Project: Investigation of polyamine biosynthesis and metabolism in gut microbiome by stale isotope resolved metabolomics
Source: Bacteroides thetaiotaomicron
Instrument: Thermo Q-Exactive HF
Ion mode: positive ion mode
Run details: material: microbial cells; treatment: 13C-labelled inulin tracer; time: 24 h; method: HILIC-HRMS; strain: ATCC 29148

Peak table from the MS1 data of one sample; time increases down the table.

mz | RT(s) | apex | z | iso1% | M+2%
259.093 | 262 | 2.1e6 | 1 | 12 | -
274.140 | 262 | 3.8e5 | - | - | -
131.049 | 262 | 2.3e5 | - | - | -
198.087 | 262 | 1.5e6 | 1 | 10 | -
455.213 | 262 | 6.3e5 | - | - | -
344.182 | 262 | 2.9e5 | - | - | -
391.128 | 262 | 2.9e5 | - | - | -
301.151 | 263 | 6.9e5 | - | - | -
467.385 | 264 | 1.2e6 | 1 | 30 | -
113.035 | 264 | 6.3e5 | - | - | -
132.096 | 264 | 2.2e5 | - | - | -
114.067 | 264 | 1.3e6 | - | - | -
221.113 | 265 | 8.0e5 | - | - | -
243.098 | 265 | 3.3e5 | - | - | -
104.071 | 265 | 1.6e6 | - | - | -
187.071 | 265 | 8.0e5 | - | - | -
255.109 | 265 | 4.3e5 | - | - | -
166.080 | 265 | 4.2e5 | - | - | -
270.145 | 265 | 2.4e5 | - | - | -
280.139 | 266 | 7.6e5 | - | - | -
248.113 | 267 | 5.8e5 | 1 | 13 | -
288.119 | 267 | 2.2e5 | - | - | -
166.080 | 268 | 3.1e5 | - | - | -
267.109 | 268 | 1.2e6 | - | - | -
102.055 | 268 | 7.1e5 | - | - | -
278.114 | 268 | 2.3e5 | - | - | -
132.096 | 268 | 2.1e5 | - | - | -
230.103 | 269 | 2.4e6 | 1 | 10 | -
104.071 | 269 | 1.7e6 | - | - | -
301.130 | 269 | 1.6e6 | 1 | 22 | -
59.061 | 269 | 6.5e5 | - | - | -
189.087 | 269 | 5.3e5 | - | - | -
131.082 | 269 | 2.9e5 | - | - | -
154.050 | 269 | 2.9e5 | - | - | -
295.129 | 270 | 3.1e5 | - | - | -
132.107 | 270 | 2.0e5 | - | - | -
355.368 | 272 | 1.1e6 | - | - | -
171.077 | 272 | 6.4e5 | - | - | -
251.114 | 272 | 5.2e5 | - | - | -
340.348 | 275 | 8.3e5 | - | - | -
